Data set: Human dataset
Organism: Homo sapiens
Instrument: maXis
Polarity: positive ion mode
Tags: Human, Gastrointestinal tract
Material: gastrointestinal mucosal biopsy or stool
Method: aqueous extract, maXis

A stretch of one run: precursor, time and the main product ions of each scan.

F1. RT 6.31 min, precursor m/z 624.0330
393.970: 340; 455.987: 220; 475.995: 259; 477.989: 475; 540.005: 1097; 541.006: 205; 558.014: 448; 622.029: 10000; 624.033: 226

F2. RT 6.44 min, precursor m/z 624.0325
393.971: 282; 413.975: 239; 415.971: 239; 475.992: 220; 477.989: 379; 540.004: 1207; 541.005: 207; 558.015: 330; 622.028: 10000; 624.032: 288

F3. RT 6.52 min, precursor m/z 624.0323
393.970: 361; 413.975: 277; 455.989: 259; 475.993: 357; 477.988: 596; 540.005: 1288; 558.018: 392; 622.029: 10000; 624.035: 286

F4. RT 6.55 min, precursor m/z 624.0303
393.971: 313; 413.980: 217; 415.971: 213; 455.984: 247; 475.994: 313; 477.988: 581; 540.005: 1356; 541.008: 283; 558.013: 464; 622.029: 10000; 624.032: 293

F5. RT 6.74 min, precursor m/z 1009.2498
120.079: 10000; 129.103: 5547; 130.046: 4133; 216.097: 3684; 243.149: 3599; 277.121: 5674; 286.140: 3577; 630.915: 4497; 716.436: 4968; 716.942: 6357; 772.993: 4519; 773.485: 4583; 823.506: 7046; 824.011: 4561; 824.527: 4155; 840.393: 3748; 843.881: 4539; 997.074: 3726

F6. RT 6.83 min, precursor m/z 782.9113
110.072: 3035; 120.080: 9814; 129.102: 10000; 136.075: 3298; 186.126: 3066; 197.162: 2296; 212.099: 2450; 215.138: 2188; 216.097: 3528; 243.133: 2343; 259.105: 3374; 260.140: 2788; 272.126: 2434; 292.128: 2742; 344.181: 2404; 399.177: 2466; 693.390: 2343; 716.936: 2974

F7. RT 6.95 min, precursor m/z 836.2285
110.071: 7095; 120.080: 6787; 129.101: 10000; 136.074: 5566; 167.081: 2612; 192.074: 2183; 201.122: 2595; 209.105: 3059; 237.132: 3694; 284.131: 4004; 292.130: 2920; 451.261: 2561; 578.815: 2251; 584.287: 2302; 673.352: 3042; 682.353: 2406; 688.338: 2217; 750.324: 2595

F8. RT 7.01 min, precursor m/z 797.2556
110.070: 10000; 120.081: 3862; 129.101: 5083; 136.074: 2273; 137.076: 2087; 143.079: 2025; 157.100: 1925; 171.112: 2732; 173.092: 2361; 185.163: 4895; 209.101: 1764; 212.104: 2124; 223.156: 2174; 237.132: 2993; 270.140: 1938; 284.128: 3640; 467.192: 1925; 609.351: 1888

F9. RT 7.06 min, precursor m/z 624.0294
393.971: 311; 413.976: 270; 455.986: 248; 475.993: 286; 477.988: 566; 540.005: 1185; 558.017: 426; 622.029: 10000; 624.032: 274

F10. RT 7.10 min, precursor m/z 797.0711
110.070: 10000; 120.079: 8208; 129.103: 8525; 136.075: 6030; 141.101: 4285; 155.092: 4238; 159.090: 3777; 185.163: 4746; 207.118: 3560; 227.108: 3462; 251.150: 3342; 283.145: 4067; 355.166: 3584; 422.246: 3171; 428.251: 3171; 622.034: 4043; 654.357: 3608; 778.421: 3318

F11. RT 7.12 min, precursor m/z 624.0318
393.969: 316; 455.989: 255; 475.993: 326; 477.989: 505; 540.006: 1537; 558.015: 359; 622.029: 10000; 624.032: 283

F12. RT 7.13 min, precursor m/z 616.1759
363.916: 155; 381.377: 160; 456.944: 169; 476.016: 227; 490.404: 166; 498.147: 351; 499.164: 243; 532.946: 153; 539.999: 191; 543.146: 396; 554.174: 191; 555.162: 169; 557.161: 3474; 558.165: 1396; 559.171: 369; 601.152: 209; 614.175: 917; 616.174: 10000

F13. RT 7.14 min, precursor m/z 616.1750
308.957: 95; 325.033: 99; 496.154: 106; 498.142: 468; 527.160: 110; 543.144: 140; 544.151: 171; 555.166: 186; 556.161: 315; 557.162: 4072; 558.039: 141; 558.165: 1229; 559.163: 410; 560.154: 122; 598.175: 185; 601.150: 169; 614.179: 945; 616.176: 10000

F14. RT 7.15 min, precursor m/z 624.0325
393.971: 230; 413.978: 224; 415.973: 241; 455.987: 288; 475.991: 235; 477.988: 521; 540.006: 1245; 558.016: 502; 622.029: 10000; 624.028: 246

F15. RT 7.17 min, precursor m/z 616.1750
496.144: 90; 498.150: 463; 499.150: 155; 543.146: 102; 555.170: 289; 556.179: 133; 557.162: 3979; 558.165: 1987; 559.165: 313; 614.179: 785; 616.175: 10000

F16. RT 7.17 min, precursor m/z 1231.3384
96.041: 2747; 120.077: 2145; 129.105: 1943; 237.123: 1964; 284.116: 1643; 509.292: 1643; 563.281: 1724; 571.175: 3025; 597.154: 1924; 615.163: 10000; 616.171: 4548; 617.176: 2445; 622.031: 2465; 771.861: 1462; 1006.561: 1564; 1039.816: 1583; 1132.320: 2064; 1231.343: 5088

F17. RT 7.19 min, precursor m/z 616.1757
498.150: 284; 499.154: 153; 543.147: 121; 544.150: 102; 555.164: 269; 556.173: 212; 557.162: 4531; 558.166: 1920; 559.168: 349; 614.179: 580; 616.175: 10000

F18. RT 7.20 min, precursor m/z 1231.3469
110.075: 1803; 136.075: 3108; 227.083: 2036; 229.097: 2161; 571.186: 2214; 573.179: 1517; 603.292: 1447; 613.190: 2411; 615.169: 10000; 616.171: 7749; 617.174: 3071; 618.172: 1482; 742.395: 1643; 826.122: 1803; 926.508: 1465; 1200.183: 1732; 1213.299: 1500; 1231.347: 7681

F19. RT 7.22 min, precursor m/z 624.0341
331.953: 294; 393.972: 473; 413.977: 372; 415.972: 255; 455.987: 377; 475.995: 393; 477.990: 714; 540.006: 1191; 558.013: 502; 622.028: 10000; 624.029: 325

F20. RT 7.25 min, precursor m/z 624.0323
331.954: 218; 393.969: 491; 413.976: 223; 415.972: 204; 455.984: 314; 475.992: 339; 477.990: 595; 540.005: 1329; 541.009: 215; 558.018: 463; 622.028: 10000; 624.029: 338

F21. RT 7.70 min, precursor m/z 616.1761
112.954: 343; 199.066: 332; 314.859: 343; 390.227: 327; 418.146: 425; 424.847: 338; 439.864: 376; 445.799: 332; 454.060: 332; 498.145: 1466; 556.145: 414; 556.237: 398; 557.160: 4583; 558.164: 1820; 559.173: 856; 601.164: 349; 614.180: 1248; 616.175: 10000

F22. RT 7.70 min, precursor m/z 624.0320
393.969: 251; 455.986: 452; 475.993: 251; 477.986: 531; 540.006: 1145; 558.016: 409; 622.029: 10000; 624.033: 260

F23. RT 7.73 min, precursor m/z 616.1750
81.904: 312; 231.112: 298; 258.981: 298; 352.033: 335; 360.866: 302; 393.961: 316; 446.888: 340; 498.158: 981; 499.154: 591; 544.153: 381; 555.159: 330; 556.166: 391; 557.161: 2651; 558.163: 2195; 572.146: 372; 602.136: 330; 614.178: 595; 616.174: 10000

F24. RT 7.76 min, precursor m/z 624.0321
393.969: 270; 415.972: 201; 455.988: 243; 475.994: 299; 477.990: 512; 540.005: 1315; 558.014: 341; 622.030: 10000; 624.030: 317

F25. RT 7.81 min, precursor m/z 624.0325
351.960: 228; 393.971: 402; 413.978: 219; 415.972: 304; 455.985: 313; 475.993: 342; 477.989: 637; 540.006: 1257; 541.009: 225; 558.015: 581; 622.029: 10000; 624.035: 233

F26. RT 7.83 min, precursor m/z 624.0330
393.971: 378; 415.972: 315; 455.988: 296; 475.992: 345; 477.989: 645; 540.005: 1525; 541.008: 264; 558.018: 620; 622.029: 10000; 624.035: 313

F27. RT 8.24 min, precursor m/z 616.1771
168.918: 948; 322.890: 1190; 328.165: 983; 378.851: 1172; 382.851: 1086; 449.944: 966; 484.197: 966; 489.827: 1035; 507.981: 1086; 527.992: 1069; 540.005: 983; 555.170: 983; 557.157: 5068; 563.720: 1138; 582.746: 1000; 589.105: 1035; 614.164: 1534; 616.177: 10000

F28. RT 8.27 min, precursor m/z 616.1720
115.962: 971; 185.016: 1019; 283.017: 1051; 302.959: 1035; 396.253: 1003; 398.904: 1115; 401.197: 1099; 451.063: 971; 473.995: 1003; 483.702: 988; 540.152: 1115; 547.695: 1067; 557.155: 3965; 558.163: 1115; 560.163: 971; 562.971: 971; 614.191: 1417; 616.173: 10000

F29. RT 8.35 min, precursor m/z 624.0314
393.972: 245; 413.976: 321; 415.972: 238; 455.986: 326; 475.996: 261; 477.988: 512; 540.005: 1306; 541.007: 202; 558.017: 422; 622.029: 10000; 624.033: 267

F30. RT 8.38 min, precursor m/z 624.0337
331.954: 231; 393.970: 336; 415.974: 215; 455.988: 295; 475.993: 343; 477.989: 652; 540.006: 1438; 541.004: 236; 558.014: 428; 622.028: 10000; 624.033: 242

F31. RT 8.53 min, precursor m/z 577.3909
97.103: 659; 128.065: 647; 155.005: 749; 164.023: 795; 184.067: 953; 188.134: 647; 257.002: 726; 280.916: 908; 313.289: 840; 352.310: 749; 394.377: 783; 400.938: 670; 434.426: 670; 475.581: 715; 478.268: 1226; 479.073: 726; 494.250: 681; 577.389: 10000

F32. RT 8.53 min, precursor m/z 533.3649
139.085: 776; 141.005: 764; 199.040: 776; 208.006: 828; 258.949: 764; 262.921: 750; 298.968: 815; 343.873: 919; 348.346: 802; 374.871: 815; 388.432: 789; 390.891: 776; 421.347: 802; 432.876: 1138; 456.995: 854; 477.284: 828; 520.727: 764; 533.365: 10000

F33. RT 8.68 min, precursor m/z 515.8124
104.106: 3059; 146.982: 3232; 147.014: 913; 184.074: 1478; 216.986: 928; 220.854: 884; 233.044: 942; 274.085: 1160; 292.976: 898; 296.938: 1014; 313.272: 2174; 314.279: 884; 350.168: 971; 376.785: 884; 408.827: 1130; 459.246: 10000; 460.854: 1102; 462.115: 1160

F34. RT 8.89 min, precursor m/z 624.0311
393.969: 247; 413.977: 252; 455.987: 237; 475.991: 249; 477.990: 498; 540.006: 1320; 558.015: 231; 622.029: 10000; 624.032: 289

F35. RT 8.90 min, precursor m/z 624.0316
393.971: 339; 413.978: 375; 455.984: 232; 475.993: 432; 477.990: 577; 540.006: 1283; 541.008: 210; 558.014: 349; 622.029: 10000; 624.034: 201

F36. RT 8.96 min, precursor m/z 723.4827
104.108: 1682; 115.960: 841; 190.006: 881; 214.162: 841; 246.147: 841; 307.221: 828; 386.164: 934; 408.380: 814; 457.217: 881; 501.444: 854; 513.901: 908; 516.236: 1041; 517.557: 881; 534.280: 881; 540.755: 895; 605.158: 908; 653.539: 1135; 723.479: 10000

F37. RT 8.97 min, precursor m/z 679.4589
129.103: 1045; 154.896: 746; 184.078: 781; 215.142: 804; 253.008: 735; 367.353: 735; 376.688: 735; 498.498: 689; 500.299: 712; 510.788: 700; 511.130: 689; 530.308: 746; 538.608: 792; 545.317: 723; 571.282: 757; 587.102: 746; 622.025: 1285; 679.459: 10000

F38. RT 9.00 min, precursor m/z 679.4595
142.082: 1093; 184.071: 1329; 209.064: 1202; 232.027: 1238; 249.157: 1129; 304.006: 1129; 357.931: 1075; 368.918: 1075; 416.792: 1129; 452.175: 1257; 459.513: 1166; 475.677: 1057; 498.534: 1202; 520.418: 1111; 555.819: 1075; 622.032: 2423; 665.078: 1075; 679.464: 10000

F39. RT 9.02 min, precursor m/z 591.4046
136.053: 708; 184.070: 643; 186.984: 665; 193.102: 643; 341.044: 719; 352.814: 654; 361.324: 676; 364.946: 654; 372.013: 719; 378.320: 643; 384.406: 643; 390.828: 773; 429.825: 643; 443.231: 686; 449.804: 676; 451.714: 817; 548.938: 751; 591.406: 10000

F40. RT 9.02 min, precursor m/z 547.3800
104.104: 850; 107.967: 554; 154.132: 448; 171.092: 524; 184.073: 1663; 208.995: 547; 235.111: 471; 240.970: 562; 337.244: 524; 337.961: 532; 351.137: 569; 361.941: 448; 403.328: 478; 409.358: 448; 454.060: 448; 486.267: 440; 490.426: 456; 547.381: 10000

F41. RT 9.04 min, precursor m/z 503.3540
179.975: 524; 236.893: 524; 261.823: 541; 285.829: 593; 324.860: 576; 326.836: 541; 334.148: 558; 339.284: 704; 356.141: 558; 356.438: 610; 365.299: 593; 367.170: 602; 371.373: 636; 379.913: 541; 448.492: 567; 459.134: 558; 459.249: 1160; 503.354: 10000

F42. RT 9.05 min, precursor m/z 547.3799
184.075: 1465; 384.898: 871; 387.283: 818; 395.346: 910; 412.197: 910; 430.519: 937; 435.003: 805; 436.188: 923; 459.214: 1742; 460.236: 1055; 467.268: 910; 485.270: 1293; 487.278: 871; 493.215: 1333; 493.808: 858; 494.013: 818; 528.353: 897; 547.378: 10000

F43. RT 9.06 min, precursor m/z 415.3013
132.010: 575; 136.918: 1101; 184.072: 585; 196.985: 655; 207.995: 615; 236.890: 655; 253.191: 615; 266.919: 635; 268.845: 714; 275.920: 575; 323.771: 665; 324.828: 674; 329.280: 674; 345.210: 704; 351.189: 674; 359.182: 625; 391.950: 645; 415.302: 10000

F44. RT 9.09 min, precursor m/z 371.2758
123.990: 872; 146.021: 914; 179.999: 928; 181.929: 858; 186.024: 1027; 188.977: 956; 191.961: 858; 199.931: 1027; 206.994: 872; 229.920: 1378; 269.051: 1041; 276.978: 1013; 290.851: 886; 311.871: 900; 319.054: 886; 335.944: 872; 355.957: 1251; 371.277: 10000

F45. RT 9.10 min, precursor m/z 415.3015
136.923: 2391; 154.936: 1187; 156.065: 1152; 216.982: 1064; 225.935: 1327; 245.882: 1064; 257.871: 1064; 265.034: 1152; 270.859: 1082; 294.962: 1187; 296.869: 1082; 323.062: 1204; 351.151: 1309; 360.122: 1064; 364.851: 1204; 378.947: 1064; 392.230: 1117; 415.302: 10000

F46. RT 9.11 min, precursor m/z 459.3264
117.962: 1029; 167.006: 1098; 211.974: 1029; 215.837: 1012; 274.913: 1201; 282.040: 1029; 316.797: 1063; 325.032: 1063; 326.987: 1201; 349.919: 978; 351.895: 1098; 359.778: 1115; 361.926: 978; 368.865: 1080; 376.016: 1063; 430.482: 978; 434.082: 978; 459.328: 10000

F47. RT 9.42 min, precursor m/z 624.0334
393.968: 382; 415.970: 273; 455.988: 243; 475.994: 440; 477.988: 585; 540.006: 1384; 541.004: 290; 558.015: 495; 622.029: 10000; 624.033: 216

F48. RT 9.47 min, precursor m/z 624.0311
331.954: 207; 393.968: 330; 413.978: 213; 415.973: 228; 455.985: 327; 475.991: 278; 477.990: 605; 540.005: 1484; 558.018: 481; 622.028: 10000; 624.031: 343

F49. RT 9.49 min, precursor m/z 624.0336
393.971: 293; 455.987: 289; 475.992: 325; 477.988: 486; 540.005: 1124; 541.008: 205; 558.017: 382; 622.029: 10000; 624.031: 330

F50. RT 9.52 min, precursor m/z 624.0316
331.951: 209; 393.971: 308; 413.976: 297; 415.972: 205; 455.988: 223; 475.991: 354; 477.990: 564; 540.005: 1257; 541.006: 264; 558.017: 291; 622.029: 10000; 624.031: 250

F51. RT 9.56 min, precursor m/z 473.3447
101.951: 900; 135.004: 1035; 165.004: 945; 173.027: 989; 181.055: 989; 223.099: 914; 256.977: 1005; 264.811: 914; 265.916: 1035; 298.875: 870; 321.201: 1005; 323.327: 914; 358.768: 959; 368.040: 989; 424.228: 1080; 426.835: 1019; 436.361: 884; 473.343: 10000

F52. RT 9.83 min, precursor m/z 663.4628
125.993: 1185; 184.076: 2593; 212.122: 1333; 221.997: 1351; 303.105: 1093; 323.216: 1093; 394.295: 1111; 403.041: 1148; 416.963: 1148; 417.382: 1148; 449.771: 1074; 466.812: 1204; 518.151: 1166; 549.816: 1296; 597.380: 1148; 622.028: 10000; 623.029: 1093; 663.461: 8037

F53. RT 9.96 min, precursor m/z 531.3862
104.102: 823; 215.013: 1021; 217.029: 809; 232.895: 837; 233.977: 1007; 267.271: 851; 321.383: 894; 328.172: 851; 344.383: 809; 352.291: 823; 352.806: 922; 358.293: 1050; 368.334: 880; 401.799: 809; 456.426: 837; 476.850: 809; 501.828: 823; 531.386: 10000

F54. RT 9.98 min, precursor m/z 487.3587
124.994: 814; 168.959: 939; 223.857: 951; 261.315: 776; 282.829: 739; 282.916: 751; 286.964: 876; 313.282: 864; 333.945: 776; 347.975: 739; 365.319: 864; 371.868: 739; 373.812: 864; 383.135: 951; 388.075: 739; 415.197: 826; 483.133: 889; 487.357: 10000

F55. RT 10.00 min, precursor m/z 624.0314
393.969: 377; 455.986: 304; 475.994: 295; 477.989: 660; 540.005: 1464; 558.016: 557; 622.029: 10000; 624.032: 330

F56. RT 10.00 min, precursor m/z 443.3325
166.945: 1097; 228.951: 903; 246.838: 968; 257.820: 1000; 297.803: 903; 322.851: 903; 326.858: 1016; 332.822: 919; 340.222: 1032; 352.886: 919; 354.315: 1097; 355.210: 1194; 359.005: 1032; 375.060: 968; 377.794: 903; 382.870: 903; 397.208: 919; 443.334: 10000

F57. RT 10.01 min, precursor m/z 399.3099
97.947: 1373; 115.962: 6025; 117.959: 4856; 136.951: 1332; 159.973: 1311; 163.018: 1414; 164.960: 1311; 247.934: 1476; 249.934: 1353; 311.950: 2397; 313.950: 2050; 316.988: 1537; 331.957: 2377; 333.950: 1455; 337.789: 1353; 339.994: 1373; 369.263: 1476; 399.306: 10000

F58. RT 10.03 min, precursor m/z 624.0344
331.953: 236; 393.971: 330; 413.975: 239; 415.972: 212; 455.986: 306; 475.993: 338; 477.990: 437; 540.006: 1061; 558.017: 370; 622.029: 10000; 624.030: 219

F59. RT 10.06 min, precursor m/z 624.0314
393.972: 233; 413.976: 243; 415.972: 325; 455.987: 266; 475.994: 363; 477.989: 547; 540.004: 1423; 541.006: 248; 558.016: 422; 622.028: 10000; 624.034: 296

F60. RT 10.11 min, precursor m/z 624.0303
393.972: 360; 455.988: 436; 475.993: 431; 477.991: 664; 540.005: 1205; 541.007: 224; 558.016: 562; 622.029: 10000; 624.030: 367

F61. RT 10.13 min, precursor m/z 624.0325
351.956: 227; 393.972: 352; 413.974: 206; 455.987: 363; 475.991: 265; 477.989: 518; 540.006: 1382; 558.014: 427; 622.029: 10000; 624.035: 254

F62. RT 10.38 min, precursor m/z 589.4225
157.062: 1161; 165.910: 1005; 217.073: 1179; 253.999: 901; 353.783: 1040; 384.781: 1005; 385.781: 953; 393.347: 988; 393.745: 1230; 399.143: 953; 400.747: 901; 405.181: 1109; 420.947: 919; 424.405: 988; 438.084: 1040; 508.798: 936; 528.920: 1230; 589.421: 10000

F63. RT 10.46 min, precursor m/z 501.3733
100.945: 876; 249.962: 892; 254.901: 923; 277.794: 861; 295.807: 1080; 304.809: 923; 329.876: 1252; 354.217: 892; 364.786: 1033; 365.015: 939; 376.276: 939; 382.754: 876; 406.215: 955; 410.120: 970; 411.297: 876; 411.751: 939; 428.049: 1267; 501.376: 10000

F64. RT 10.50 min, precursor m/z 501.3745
79.967: 720; 121.036: 782; 214.850: 806; 298.961: 732; 306.824: 732; 309.020: 806; 317.339: 869; 323.305: 720; 336.849: 757; 346.891: 732; 347.403: 769; 353.820: 918; 374.848: 769; 380.378: 794; 383.829: 856; 393.335: 943; 436.124: 831; 501.374: 10000

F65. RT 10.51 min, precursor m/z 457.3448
169.021: 956; 188.992: 1074; 214.885: 956; 230.816: 956; 264.837: 1024; 266.975: 1376; 271.315: 1309; 295.197: 1024; 298.177: 1141; 313.198: 1510; 314.933: 1477; 327.239: 1208; 337.803: 1006; 373.809: 973; 375.781: 1107; 379.382: 1040; 423.171: 1006; 457.346: 10000

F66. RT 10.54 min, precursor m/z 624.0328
331.954: 231; 413.975: 249; 455.987: 353; 475.990: 257; 477.990: 515; 540.007: 1350; 541.007: 216; 558.013: 439; 622.029: 10000; 624.032: 341

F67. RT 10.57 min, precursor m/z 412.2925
97.970: 1732; 142.940: 1854; 163.011: 1763; 205.020: 1793; 213.984: 1915; 235.078: 1915; 240.133: 1763; 254.091: 1824; 282.858: 1702; 293.177: 1915; 340.666: 2128; 341.232: 2128; 360.908: 2401; 363.818: 1763; 365.216: 1732; 367.322: 1975; 376.316: 10000; 377.320: 2250

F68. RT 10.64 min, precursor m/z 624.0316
331.954: 215; 393.971: 329; 455.988: 342; 475.992: 491; 477.990: 528; 540.006: 1378; 541.013: 233; 558.016: 528; 622.028: 10000; 624.033: 305

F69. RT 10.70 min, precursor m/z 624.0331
331.953: 334; 393.971: 311; 415.971: 304; 455.988: 236; 475.994: 230; 477.991: 533; 540.005: 1428; 558.013: 421; 622.029: 10000; 624.034: 253

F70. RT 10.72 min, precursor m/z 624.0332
331.955: 295; 393.969: 309; 413.978: 341; 415.970: 286; 455.984: 226; 475.992: 378; 477.991: 775; 540.006: 1399; 541.005: 251; 558.016: 369; 622.030: 10000; 624.030: 464

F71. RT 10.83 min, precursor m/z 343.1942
105.001: 1519; 123.123: 965; 131.088: 1108; 137.025: 997; 148.051: 1044; 165.024: 1092; 189.045: 949; 191.039: 1028; 211.069: 949; 219.021: 965; 220.898: 981; 229.066: 965; 229.091: 965; 231.106: 997; 243.131: 1076; 276.757: 1234; 323.223: 1282; 343.193: 10000

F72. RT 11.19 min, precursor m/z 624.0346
331.955: 270; 393.970: 254; 455.986: 274; 475.992: 405; 477.990: 498; 540.006: 1544; 558.013: 474; 622.029: 10000

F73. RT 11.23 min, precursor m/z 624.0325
331.955: 247; 393.970: 314; 413.975: 212; 415.971: 289; 455.986: 282; 475.991: 357; 477.988: 413; 540.005: 1389; 541.011: 220; 558.016: 498; 622.028: 10000; 624.038: 349

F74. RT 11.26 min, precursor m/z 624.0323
393.970: 339; 413.975: 204; 415.972: 230; 455.987: 258; 475.995: 391; 477.989: 521; 540.005: 1116; 558.015: 374; 622.028: 10000; 624.032: 267
